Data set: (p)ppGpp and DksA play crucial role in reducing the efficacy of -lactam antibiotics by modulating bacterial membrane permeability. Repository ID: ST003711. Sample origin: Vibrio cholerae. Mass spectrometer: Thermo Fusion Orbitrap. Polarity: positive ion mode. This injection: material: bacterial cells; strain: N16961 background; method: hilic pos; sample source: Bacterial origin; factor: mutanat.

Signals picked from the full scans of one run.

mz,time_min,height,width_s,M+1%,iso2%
760.2200,0.60,6.4e3,32,-,-
555.5568,0.60,5.6e3,28,-,-
538.1626,0.60,5.4e3,18,-,-
844.6348,0.60,5.4e3,35,-,-
526.4316,0.60,4.9e3,37,-,-
712.3454,0.60,4.9e3,28,-,-
912.3785,0.60,4.7e3,18,-,-
248.1857,0.60,4.2e3,12,-,-
553.5595,0.63,5.6e3,32,-,-
933.3078,0.63,5.3e3,41,-,-
220.9414,0.63,5.0e3,18,-,-
329.7646,0.63,4.9e3,28,-,-
614.4496,0.63,4.5e3,19,-,-
331.7617,0.63,4.5e3,34,-,-
481.6244,0.66,7.1e3,21,-,-
263.2493,0.66,6.0e3,14,-,-
170.1288,0.66,5.8e3,16,-,-
132.1020,0.66,4.7e3,28,-,-
782.8082,0.66,4.3e3,16,-,-
72.0809,0.72,5.4e3,16,-,-
941.2928,0.72,5.0e3,25,-,-
221.1384,0.72,4.8e3,19,-,-
967.1781,0.72,4.8e3,18,-,-
451.1732,0.72,4.6e3,25,-,-
491.2683,0.72,4.5e3,18,-,-
438.3790,0.72,4.3e3,12,-,-
578.3174,0.75,5.6e3,28,-,-
226.1591,0.75,5.5e3,41,-,-
680.3974,0.75,5.5e3,14,-,-
686.2008,0.75,5.2e3,32,-,-
273.1673,0.75,5.2e3,41,-,-
523.1731,0.75,4.7e3,18,-,-
407.6919,0.75,4.4e3,12,-,-
870.5196,0.75,4.3e3,18,-,-
153.1274,0.75,4.3e3,16,-,-
855.5785,0.78,6.1e3,35,-,-
567.5364,0.78,5.3e3,28,-,-
189.8900,0.78,4.3e3,9,-,-
127.1231,0.78,4.3e3,19,-,-
289.2375,0.81,5.6e3,7,-,-
394.3469,0.84,5.6e3,28,-,-
702.4131,0.87,5.2e3,11,-,-
704.5227,0.90,4.5e4,5,-,-
406.2338,0.90,3.8e4,5,-,-
750.1887,0.90,2.6e4,5,164,-
357.2402,0.90,2.0e4,7,-,-
347.3157,0.90,1.0e4,5,-,-
708.5175,0.93,4.4e4,7,46,-
813.5039,0.93,3.6e4,7,49,-
706.5022,0.96,4.5e4,9,44,-
769.4992,0.96,3.9e4,7,-,-
311.2581,0.99,4.3e4,7,-,-
771.4791,0.99,2.9e4,7,-,-
741.4676,0.99,2.0e4,7,-,-
672.4321,1.02,3.5e4,7,132,-
797.4135,1.02,3.3e4,9,-,-
690.5062,1.02,1.8e4,9,-,-
797.4901,1.02,1.8e4,9,-,-
781.4394,1.02,1.1e4,7,-,-
433.7813,1.05,4.4e4,7,-,-
635.0905,1.05,1.8e4,9,-,-
809.5404,1.08,3.6e4,7,141,-
664.4913,1.08,3.2e4,7,-,-
405.5246,1.08,3.2e4,7,-,-
662.4753,1.08,3.1e4,7,-,-
512.1928,1.08,1.9e4,7,-,-
598.8841,1.11,3.4e4,5,-,-
476.3189,1.11,3.2e4,7,-,-
350.3262,1.11,2.9e4,11,-,-
374.2440,1.11,1.9e4,9,-,-
375.2512,1.11,1.4e4,14,-,-
300.2896,1.14,4.3e4,7,-,-
664.4626,1.14,3.9e4,11,-,-
531.2585,1.14,3.7e4,7,-,-
551.1448,1.14,3.3e4,7,-,-
598.3825,1.14,2.6e4,7,-,-
690.4651,1.14,2.6e4,11,-,-
515.2637,1.17,4.4e4,7,-,-
351.5780,1.17,4.3e4,7,-,-
637.4681,1.17,4.3e4,9,-,-
526.4100,1.17,3.8e4,7,-,-
659.9829,1.17,3.0e4,7,-,-
441.2804,1.17,1.9e4,11,-,-
365.9186,1.17,1.6e4,9,-,-
456.7933,1.19,4.6e4,9,46,-
297.1333,1.19,4.1e4,11,-,-
434.7804,1.19,4.1e4,7,-,-
725.5204,1.19,4.1e4,7,-,-
629.4007,1.19,3.5e4,7,-,-
733.5196,1.19,3.1e4,14,-,-
353.2224,1.19,2.9e4,16,-,-
571.2300,1.19,2.3e4,5,-,-
513.3183,1.19,1.9e4,7,-,-
816.5383,1.22,4.5e4,7,-,-
464.2280,1.22,4.4e4,7,-,-
313.2738,1.22,4.3e4,11,-,-
791.5265,1.22,3.9e4,5,-,-
447.2506,1.22,3.9e4,7,32,-
256.8505,1.22,2.9e4,7,-,-
872.5476,1.22,2.8e4,5,-,-
123.0805,1.22,2.8e4,7,-,-
490.2646,1.22,1.6e4,9,-,-
309.2273,1.22,1.5e4,7,-,-
387.1787,1.22,1.4e4,7,-,-
812.5629,1.22,1.4e4,7,-,-
267.1592,1.22,1.1e4,7,-,-
345.1310,1.25,4.4e4,7,-,-
329.1361,1.25,3.6e4,7,-,-
332.2795,1.25,3.0e4,11,-,-
244.1907,1.25,2.5e4,5,-,-
114.8939,1.25,1.9e4,9,-,-
289.1412,1.25,1.6e4,5,-,-
360.2381,1.25,1.5e4,16,-,-
101.0598,1.25,1.3e4,7,-,-
774.5276,1.28,3.4e4,7,62,-
746.4971,1.28,2.1e4,9,72,-
676.4916,1.31,3.9e4,7,-,-
758.4980,1.31,3.9e4,12,-,-
315.2041,1.31,1.8e4,9,-,-
678.4708,1.34,4.7e4,7,-,-
680.4857,1.34,3.2e4,9,-,-
705.4899,1.34,3.2e4,5,-,-
525.3533,1.34,2.9e4,9,78,-
547.4722,1.34,2.4e4,7,-,-
265.1961,1.34,2.4e4,9,-,-
710.4735,1.34,2.2e4,9,65,-
318.1913,1.34,2.1e4,12,-,-
174.1489,1.34,1.7e4,9,-,-
390.2486,1.34,1.7e4,12,-,-
583.2557,1.37,4.3e4,5,-,-
344.2280,1.37,4.2e4,11,-,-
482.3243,1.37,4.2e4,5,-,-
564.3593,1.37,3.9e4,7,-,-
520.3326,1.37,3.8e4,7,-,-
702.4476,1.37,3.7e4,7,46,-
443.2329,1.37,3.7e4,7,-,-
645.9369,1.37,3.5e4,11,83,-
584.3565,1.37,3.4e4,9,53,-
315.1340,1.37,2.8e4,5,-,-
561.3642,1.37,2.6e4,9,75,-
409.1835,1.37,2.5e4,11,-,-
453.2097,1.37,2.5e4,7,-,-
541.2623,1.37,2.1e4,7,-,-
652.4122,1.37,2.1e4,7,-,-
437.3140,1.37,2.1e4,7,-,-
419.7750,1.37,2.1e4,5,-,-
608.3858,1.37,2.0e4,9,-,-
497.2360,1.37,2.0e4,7,-,-
365.1572,1.37,2.0e4,11,-,-
344.2544,1.37,1.6e4,7,-,-
682.8739,1.37,1.4e4,9,-,-
619.7457,1.37,1.3e4,9,-,-
835.5521,1.37,8.9e3,9,-,-
628.3827,1.40,4.3e4,7,58,-
606.3695,1.40,3.7e4,9,62,-
650.3961,1.40,3.6e4,7,65,-
300.2018,1.40,3.3e4,14,-,-
672.4095,1.40,3.2e4,7,79,-
562.3434,1.40,3.0e4,7,61,-
540.3302,1.40,2.8e4,7,-,-
694.4220,1.40,2.7e4,7,94,-
321.1311,1.40,2.5e4,11,-,-
764.4028,1.40,2.4e4,11,-,-
344.2657,1.40,2.1e4,18,-,-
316.1755,1.40,2.1e4,18,-,-
230.2479,1.40,2.0e4,7,-,-
518.3174,1.40,2.0e4,7,-,-
616.8342,1.40,1.9e4,9,-,-
787.5267,1.40,1.7e4,7,-,-
660.8605,1.40,1.6e4,7,-,-
496.3037,1.40,1.4e4,7,-,-
716.9364,1.40,1.3e4,7,-,-
372.2744,1.40,1.3e4,7,-,-
226.1801,1.40,7.4e3,11,-,-
357.2861,1.43,4.1e4,18,24,-
239.1489,1.43,2.8e4,14,-,-
277.1048,1.43,2.6e4,14,-,-
256.1755,1.43,1.6e4,11,-,-
249.1574,1.46,4.3e4,12,-,-
233.0786,1.46,3.7e4,12,-,-
588.4097,1.46,3.4e4,7,-,-
583.4543,1.46,3.3e4,11,33,-
498.4015,1.46,2.9e4,16,28,-
146.0812,1.46,2.8e4,11,-,-
272.2333,1.46,2.4e4,14,-,-
165.0509,1.46,2.3e4,21,-,-
158.0125,1.46,2.0e4,18,-,-
228.1726,1.46,1.1e4,11,-,-
176.8753,1.46,1.1e4,7,-,-
300.2647,1.46,1.1e4,20,-,-
196.9524,1.46,9.2e3,12,-,-
217.1547,1.46,7.8e3,16,-,-
184.1444,1.46,7.5e3,11,-,-
195.1227,1.49,3.7e4,18,-,-
679.5117,1.49,3.5e4,12,43,-
396.6466,1.49,2.6e4,16,-,-
186.8283,1.49,2.4e4,21,-,-
245.1860,1.49,2.0e4,12,-,-
164.9351,1.49,1.9e4,11,-,-
299.1984,1.49,1.8e4,23,-,-
